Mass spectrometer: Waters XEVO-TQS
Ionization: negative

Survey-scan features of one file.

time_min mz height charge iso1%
2.30 157.743 2.5e6 - -
2.30 132.710 2.4e6 - -
2.30 161.264 2.3e6 - -
2.30 115.296 2.0e6 - -
2.30 402.419 1.6e6 - -
2.30 70.863 1.5e6 - -
2.35 115.168 3.3e6 - -
2.35 402.483 2.1e6 - -
2.35 430.073 1.9e6 - -
2.35 259.343 1.7e6 - -
2.35 498.759 1.5e6 - -
2.39 258.383 2.9e6 - -
2.39 430.137 2.6e6 - -
2.39 402.291 2.4e6 - -
2.39 258.895 2.3e6 - -
2.39 404.084 1.9e6 - -
2.43 258.767 2.5e6 - -
2.43 404.340 1.8e6 - -
2.43 429.817 1.7e6 - -
2.43 403.700 1.5e6 - -
2.43 403.636 1.3e6 - -
2.43 430.457 1.2e6 - -
2.48 199.101 2.6e6 - -
2.48 401.843 2.2e6 - -
2.48 402.355 2.1e6 - -
2.48 198.973 2.0e6 - -
2.48 403.764 1.7e6 - -
2.48 401.779 1.5e6 - -
2.48 431.930 1.1e6 - -
2.52 401.587 1.9e6 - -
2.52 144.619 1.4e6 - -
2.57 404.212 2.2e6 - -
2.57 431.866 2.0e6 - -
2.57 432.186 1.8e6 - -
2.57 404.404 1.3e6 - -
2.61 258.639 3.0e6 - -
2.61 258.831 2.9e6 - -
2.61 402.163 2.6e6 - -
2.61 259.087 1.5e6 - -
2.70 160.624 1.2e7 - -
2.70 160.880 1.2e7 - -
2.70 161.072 1.1e7 - -
2.70 160.688 1.1e7 - -
2.70 184.760 1.1e7 - -
2.70 161.008 1.0e7 - -
2.70 160.816 1.0e7 - -
2.70 160.752 1.0e7 - -
2.70 160.560 9.9e6 - -
2.70 160.944 9.5e6 - -
2.70 155.758 8.5e6 - -
2.70 156.079 8.3e6 - -
2.70 160.496 8.0e6 - -
2.70 162.801 8.0e6 - -
2.70 155.951 8.0e6 - -
2.70 156.015 7.9e6 - -
2.70 155.823 7.8e6 - -
2.70 160.432 7.5e6 - -
2.70 155.887 7.2e6 - -
2.70 162.609 7.1e6 - -
2.70 155.694 7.0e6 - -
2.70 155.630 6.8e6 - -
2.70 162.417 6.8e6 - -
2.70 134.951 6.2e6 - -
2.70 162.545 6.1e6 - -
2.70 161.136 5.9e6 - -
2.70 134.823 5.9e6 - -
2.70 184.440 5.6e6 - -
2.70 184.376 5.3e6 - -
2.70 134.567 5.3e6 - -
2.70 162.353 5.1e6 - -
2.70 160.368 5.0e6 - -
2.70 160.304 4.7e6 - -
2.70 172.532 4.5e6 - -
2.70 172.852 4.5e6 - -
2.70 164.722 4.3e6 - -
2.70 153.710 3.9e6 - -
2.70 162.289 3.4e6 - -
2.70 153.774 3.1e6 - -
2.70 153.966 3.0e6 - -
2.70 160.240 2.9e6 - -
2.70 136.872 2.9e6 - -
2.70 137.064 2.7e6 - -
2.70 116.576 2.1e6 - -
2.70 195.132 2.0e6 - -
2.74 183.224 1.2e7 - -
2.74 182.584 1.1e7 - -
2.74 195.260 1.1e7 - -
2.74 182.520 1.1e7 - -
2.74 199.357 1.0e7 - -
2.74 182.456 9.8e6 - -
2.74 184.696 9.2e6 - -
2.74 184.824 9.0e6 - -
2.74 178.614 8.9e6 - -
2.74 162.673 8.7e6 - -
2.74 184.568 8.4e6 - -
2.74 184.888 8.2e6 - -
2.74 162.737 8.2e6 - -
2.74 184.632 7.8e6 - -
2.74 162.865 7.8e6 - -
2.74 134.887 7.5e6 - -
2.74 162.929 7.4e6 - -
2.74 182.391 7.2e6 - -
2.74 162.481 7.0e6 - -
2.74 184.952 6.8e6 - -
2.74 185.016 6.4e6 - -
2.74 162.993 5.9e6 - -
2.74 184.504 5.6e6 - -
2.74 135.079 5.5e6 - -
2.74 200.189 5.4e6 - -
2.74 135.015 5.3e6 - -
2.74 185.208 5.2e6 - -
2.74 134.695 4.8e6 - -
2.74 201.854 4.4e6 - -
2.74 164.529 4.0e6 - -
2.74 154.030 4.0e6 - -
2.74 163.185 3.9e6 - -
2.74 155.502 3.8e6 - -
2.74 201.790 3.8e6 - -
2.74 201.534 3.8e6 - -
2.74 201.278 3.7e6 - -
2.74 134.503 3.6e6 - -
2.74 201.918 3.3e6 - -
2.74 164.401 3.1e6 - -
2.74 172.788 2.8e6 - -
2.74 136.680 2.8e6 - -
2.74 116.640 2.6e6 - -
2.74 172.404 2.5e6 - -
2.74 174.517 2.5e6 - -
2.74 153.646 2.3e6 - -
2.74 124.067 2.0e6 - -
2.74 153.838 1.9e6 - -
2.74 200.253 1.7e6 - -
2.79 198.141 1.2e7 - -
2.79 197.244 1.1e7 - -
2.79 196.092 1.1e7 - -
2.79 199.997 9.3e6 - -
2.79 210.369 8.8e6 - -
2.79 200.125 8.6e6 - -
2.79 212.097 8.5e6 - -
2.79 212.033 7.5e6 - -
2.79 199.293 7.5e6 - -
2.79 210.881 7.3e6 - -
2.79 211.009 7.1e6 - -
2.79 283.286 7.0e6 - -
2.79 211.713 6.6e6 - -
2.79 199.229 6.4e6 - -
2.79 211.969 6.2e6 - -
2.79 212.161 6.1e6 - -
2.79 211.073 5.9e6 - -
2.79 210.433 5.8e6 - -
2.79 211.841 5.7e6 - -
2.79 197.180 5.5e6 - -
2.79 198.205 5.5e6 - -
2.79 211.137 5.0e6 - -
2.79 211.201 5.0e6 - -
2.79 212.225 4.8e6 - -
2.79 196.220 4.7e6 - -
2.79 211.521 4.5e6 - -
2.79 211.585 4.5e6 - -
2.79 201.982 4.1e6 - -
2.79 201.406 3.1e6 - -
2.79 172.468 3.0e6 - -
2.79 174.581 3.0e6 - -
2.79 198.269 2.9e6 - -
2.79 174.709 2.7e6 - -
2.79 174.773 2.2e6 - -
2.79 180.151 2.0e6 - -
2.79 193.595 2.0e6 - -
2.79 123.939 1.8e6 - -
2.83 199.421 1.1e7 - -
2.83 196.156 8.4e6 - -
2.83 254.734 5.9e6 - -
2.83 195.196 5.6e6 - -
2.83 201.342 3.6e6 - -
2.83 114.720 3.5e6 - -
2.83 202.046 3.5e6 - -
2.83 477.699 3.3e6 - -
2.83 153.582 2.9e6 - -
2.83 259.471 2.9e6 - -
2.83 256.398 2.8e6 - -
2.83 193.403 2.0e6 - -
2.83 256.462 1.9e6 - -
2.83 198.909 1.7e6 - -
2.83 283.990 1.3e6 - -
2.87 257.999 7.0e6 - -
2.87 150.829 5.5e6 - -
2.87 258.127 5.2e6 - -
2.87 150.765 4.4e6 - -
2.87 259.983 3.4e6 - -
2.87 174.837 3.1e6 - -
2.87 201.598 2.9e6 - -
2.87 261.712 2.9e6 - -
2.87 201.726 2.8e6 - -
2.87 478.659 2.8e6 - -
2.87 180.023 2.7e6 - -
2.87 260.047 2.6e6 - -
2.87 126.180 2.0e6 - -
2.87 258.191 2.0e6 - -
2.87 261.392 2.0e6 - -
2.87 219.715 1.9e6 - -
2.92 255.630 1.2e7 - -
2.92 256.014 1.2e7 - -
2.92 255.694 1.2e7 - -
2.92 255.246 1.2e7 - -
2.92 255.438 1.1e7 - -
2.92 255.502 1.1e7 - -
2.92 255.950 1.1e7 - -
2.92 257.679 1.0e7 - -
2.92 257.359 1.0e7 - -
2.92 255.182 1.0e7 - -
2.92 255.886 1.0e7 - -
2.92 257.807 9.9e6 - -
2.92 257.615 9.8e6 - -
2.92 256.078 9.1e6 - -
2.92 257.743 8.9e6 - -
2.92 257.935 8.7e6 - -
2.92 255.118 8.6e6 - -
2.92 257.871 8.2e6 - -
2.92 257.487 8.0e6 - -
2.92 257.551 7.4e6 - -
2.92 283.350 6.9e6 - -
2.92 283.094 6.3e6 - -
2.92 257.295 5.7e6 - -
2.92 256.206 5.0e6 - -
2.92 150.701 4.9e6 - -
2.92 259.663 4.3e6 - -
2.92 259.791 3.8e6 - -
2.92 261.840 3.7e6 - -
2.92 261.584 3.7e6 - -
2.92 259.535 3.7e6 - -
2.92 256.270 3.6e6 - -
2.92 262.032 3.4e6 - -
2.92 219.907 3.4e6 - -
2.92 261.648 3.4e6 - -
2.92 123.747 3.0e6 - -
2.92 219.651 2.7e6 - -
2.92 220.100 2.7e6 - -
2.92 180.215 2.6e6 - -
2.92 169.075 2.6e6 - -
2.92 257.167 2.5e6 - -
2.92 125.732 2.5e6 - -
2.92 451.006 2.3e6 - -
2.92 220.036 2.2e6 - -
2.92 221.572 2.1e6 - -
2.92 221.956 2.1e6 - -
2.92 179.639 1.7e6 - -
2.92 151.405 1.5e6 - -
2.96 179.254 1.2e7 - -
2.96 258.063 7.5e6 - -
2.96 257.423 7.3e6 - -
2.96 283.222 7.3e6 - -
2.96 179.382 6.5e6 - -
2.96 256.142 6.1e6 - -
2.96 478.147 5.7e6 - -
2.96 257.231 4.5e6 - -
2.96 259.727 4.3e6 - -
2.96 172.916 4.3e6 - -
2.96 172.596 3.9e6 - -
2.96 172.724 3.8e6 - -
2.96 219.843 3.4e6 - -
2.96 259.855 3.3e6 - -
2.96 478.915 3.2e6 - -
2.96 168.947 3.0e6 - -
2.96 172.980 2.9e6 - -
2.96 259.599 2.8e6 - -
2.96 262.096 2.4e6 - -
2.96 124.003 2.3e6 - -
2.96 477.635 2.0e6 - -
2.96 116.448 1.9e6 - -
2.96 169.139 1.7e6 - -
3.01 178.678 1.2e7 - -
3.01 178.742 1.2e7 - -
3.01 150.957 6.0e6 - -
3.01 151.085 5.4e6 - -
3.01 151.021 5.1e6 - -
3.01 150.893 5.1e6 - -
3.01 151.149 4.8e6 - -
3.01 170.612 3.8e6 - -
3.01 169.011 3.3e6 - -
3.01 180.279 2.3e6 - -
3.01 253.005 1.9e6 - -
3.01 253.326 1.8e6 - -
3.01 498.567 1.6e6 - -
3.01 125.604 1.4e6 - -
3.01 170.291 1.4e6 - -
3.05 170.548 4.2e6 - -
3.05 170.804 3.4e6 - -
3.05 174.901 3.4e6 - -
3.05 201.214 3.4e6 - -
3.05 170.868 3.2e6 - -
3.05 168.691 3.2e6 - -
3.05 168.755 3.1e6 - -
3.05 170.932 2.9e6 - -
3.05 170.996 2.9e6 - -
3.05 171.060 2.8e6 - -
3.05 168.371 2.8e6 - -
3.05 170.355 2.4e6 - -
3.05 140.457 2.1e6 - -
3.05 398.963 1.9e6 - -
3.05 284.182 1.9e6 - -
3.05 241.034 1.6e6 - -
3.05 252.813 1.5e6 - -
3.09 216.578 1.0e7 - -
3.09 283.158 8.1e6 - -
3.09 283.030 7.1e6 - -
3.09 282.966 6.0e6 - -
3.09 217.347 5.2e6 - -
3.09 150.637 4.2e6 - -
3.09 170.676 4.1e6 - -
3.09 140.713 3.8e6 - -
3.09 168.819 3.4e6 - -
3.09 170.419 2.7e6 - -
3.09 175.029 2.7e6 - -
3.09 168.563 2.4e6 - -
3.09 171.188 2.3e6 - -
3.09 168.627 2.2e6 - -
3.09 498.887 1.9e6 - -
3.09 120.802 1.8e6 - -
3.09 253.069 1.7e6 - -
3.09 158.832 1.3e6 - -
3.14 179.318 9.8e6 - -
3.14 216.642 9.4e6 - -
3.14 283.414 5.7e6 - -
3.14 178.486 5.1e6 - -
3.14 151.277 3.6e6 - -
3.14 172.660 3.4e6 - -
3.14 168.435 3.1e6 - -
3.14 168.883 3.1e6 - -
3.14 200.509 2.8e6 - -
3.14 168.499 2.5e6 - -
3.14 479.043 1.9e6 - -
3.14 284.502 1.8e6 - -
3.14 398.771 1.6e6 - -
3.14 299.034 1.5e6 - -
3.18 140.969 6.2e6 - -
3.18 61.707 5.9e6 - -
3.18 140.649 5.0e6 - -
3.18 449.789 4.7e6 - -
3.18 150.573 3.2e6 - -
3.18 179.959 2.7e6 - -
3.18 174.965 2.1e6 - -
3.18 172.084 2.1e6 - -
3.18 498.439 1.9e6 - -
3.18 124.195 1.8e6 - -
3.18 147.244 1.8e6 - -
3.18 283.734 1.6e6 - -
3.18 499.015 1.5e6 - -
3.18 157.103 1.3e6 - -
3.18 173.236 1.3e6 - -
3.18 125.540 1.2e6 - -
3.18 298.714 9.3e5 - -
3.23 217.283 7.8e6 - -
3.23 282.710 6.2e6 - -
3.23 216.450 5.9e6 - -
3.23 117.089 3.2e6 - -
3.23 140.521 3.2e6 - -
3.23 88.854 2.7e6 - -
3.23 124.131 2.6e6 - -
3.23 171.764 2.5e6 - -
3.23 125.860 1.9e6 - -
3.23 284.374 1.8e6 - -
3.23 253.133 1.8e6 - -
3.23 136.616 1.7e6 - -
3.23 171.956 1.7e6 - -
3.23 88.598 1.6e6 - -
3.23 171.572 1.5e6 - -
3.23 171.892 1.5e6 - -
3.23 232.583 1.3e6 - -
3.23 451.518 1.3e6 - -
3.23 171.636 1.1e6 - -
3.27 216.707 1.2e7 - -
3.27 282.838 6.2e6 - -
3.27 141.225 4.4e6 - -
3.27 88.662 2.5e6 - -
3.27 89.110 2.5e6 - -
3.27 179.895 2.3e6 - -
3.27 123.683 2.2e6 - -
3.27 88.982 2.1e6 - -
3.27 88.726 2.1e6 - -
3.27 171.700 2.0e6 - -
3.27 264.913 2.0e6 - -
3.27 125.476 1.4e6 - -
3.27 60.235 1.2e6 - -
3.31 216.835 1.0e7 - -
3.31 141.289 3.4e6 - -
3.31 216.386 2.8e6 - -
3.31 88.918 2.7e6 - -
3.31 125.796 2.0e6 - -
3.31 156.847 1.8e6 - -
3.31 89.174 1.8e6 - -
3.31 172.020 1.6e6 - -
3.31 136.936 1.5e6 - -
3.31 126.052 1.5e6 - -
3.31 233.160 1.4e6 - -
3.36 61.963 6.4e6 - -
3.36 140.777 5.7e6 - -
3.36 200.829 4.8e6 - -
3.36 200.894 4.5e6 - -
3.36 201.022 4.1e6 - -
3.36 450.686 4.0e6 - -
